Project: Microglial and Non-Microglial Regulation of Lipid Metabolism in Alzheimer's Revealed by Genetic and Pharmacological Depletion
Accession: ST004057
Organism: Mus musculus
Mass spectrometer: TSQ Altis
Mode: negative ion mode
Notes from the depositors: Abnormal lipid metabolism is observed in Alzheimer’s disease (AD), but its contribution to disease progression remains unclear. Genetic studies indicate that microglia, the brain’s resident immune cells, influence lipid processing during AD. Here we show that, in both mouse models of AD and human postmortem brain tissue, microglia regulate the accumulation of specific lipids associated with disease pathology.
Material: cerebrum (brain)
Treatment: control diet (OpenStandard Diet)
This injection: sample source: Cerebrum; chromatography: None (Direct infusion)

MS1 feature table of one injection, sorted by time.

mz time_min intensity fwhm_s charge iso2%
607.4 0.02 7.6e4 11 - -
962.3 0.03 6.6e4 2 - -
977.9 0.03 4.2e4 4 - -
656.5 0.03 4.9e4 4 - -
577.7 0.03 4.9e4 3 - -
869.9 0.03 4.4e4 3 - -
964.3 0.04 6.3e4 4 - -
761.0 0.05 1.0e5 4 - -
944.9 0.05 5.3e4 7 - -
800.2 0.05 5.3e4 5 - -
996.9 0.05 4.4e4 5 - -
950.4 0.05 2.8e4 4 - -
602.8 0.06 1.2e5 2 - -
648.0 0.06 8.5e4 5 - -
555.9 0.06 8.2e4 5 - -
927.3 0.06 7.0e4 5 - -
592.7 0.06 6.6e4 10 - -
697.0 0.06 6.4e4 3 - -
985.1 0.06 6.0e4 2 - -
666.4 0.06 5.2e4 3 - -
919.8 0.06 4.6e4 3 - -
999.5 0.06 4.4e4 4 - -
984.1 0.06 3.7e4 2 - -
619.9 0.07 7.4e4 4 - -
981.4 0.07 6.8e4 3 - -
976.9 0.07 4.9e4 2 - -
975.6 0.07 4.1e4 4 - -
630.4 0.07 3.3e4 5 - -
662.8 0.08 9.1e4 5 - -
721.3 0.08 8.0e4 5 - -
613.8 0.08 6.6e4 12 - -
660.5 0.08 6.5e4 7 - -
522.3 0.08 6.3e4 3 - -
867.9 0.08 5.7e4 8 - -
942.8 0.08 5.4e4 6 - -
924.3 0.08 5.3e4 5 - -
980.6 0.08 3.9e4 3 - -
975.3 0.08 3.3e4 4 - -
689.3 0.08 8.7e4 6 - -
650.2 0.08 8.6e4 7 - -
988.4 0.08 7.8e4 2 - -
962.7 0.08 6.8e4 6 1 -
995.1 0.08 6.3e4 6 - -
908.9 0.08 6.0e4 5 - -
898.8 0.08 5.8e4 4 - -
998.2 0.08 5.3e4 3 - -
585.5 0.08 5.2e4 5 - -
930.4 0.08 5.0e4 4 - -
724.3 0.09 1.2e5 2 - -
816.2 0.09 1.1e5 2 - -
671.2 0.09 9.0e4 3 - -
669.1 0.09 8.9e4 5 - -
735.5 0.09 8.4e4 8 - -
855.8 0.10 8.8e4 4 - -
620.7 0.10 8.3e4 6 - -
684.1 0.10 8.2e4 6 - -
732.4 0.10 8.0e4 3 - -
968.8 0.10 6.2e4 4 - -
614.9 0.10 5.5e4 8 - -
954.8 0.10 5.5e4 5 1 -
989.1 0.10 5.1e4 4 - -
994.0 0.10 5.0e4 4 - -
939.8 0.10 4.3e4 5 - -
510.6 0.10 2.9e4 2 - -
637.3 0.11 8.0e4 4 - -
699.4 0.11 7.9e4 5 - -
619.4 0.11 7.6e4 4 - -
615.8 0.11 7.1e4 4 - -
997.9 0.11 6.9e4 4 1 -
594.9 0.11 6.7e4 6 - -
944.5 0.11 5.7e4 4 - -
633.9 0.11 4.2e4 5 - -
728.1 0.12 1.5e5 4 - -
715.4 0.12 9.0e4 11 - -
783.7 0.12 7.9e4 10 - -
750.0 0.12 7.3e4 5 - -
829.3 0.12 7.0e4 3 - -
918.7 0.12 4.1e4 3 - -
731.3 0.13 1.1e5 5 - -
859.7 0.13 1.0e5 6 - -
589.0 0.13 9.9e4 2 1 -
839.7 0.13 9.9e4 9 - -
674.7 0.13 9.4e4 4 - -
691.4 0.13 8.7e4 6 1 -
734.6 0.13 7.6e4 3 - -
922.5 0.13 7.6e4 9 - -
741.7 0.13 7.5e4 6 - -
842.2 0.13 6.5e4 4 - -
916.5 0.13 6.3e4 3 - -
986.7 0.13 6.1e4 6 - -
961.9 0.13 5.8e4 8 - -
552.2 0.13 5.7e4 7 - -
639.4 0.13 5.7e4 5 - -
901.3 0.13 5.2e4 3 - -
631.5 0.13 4.9e4 7 - -
813.9 0.13 4.9e4 4 - -
877.1 0.13 8.6e4 8 - -
714.9 0.13 8.0e4 5 - -
948.5 0.13 6.4e4 9 - -
634.8 0.13 5.9e4 3 - -
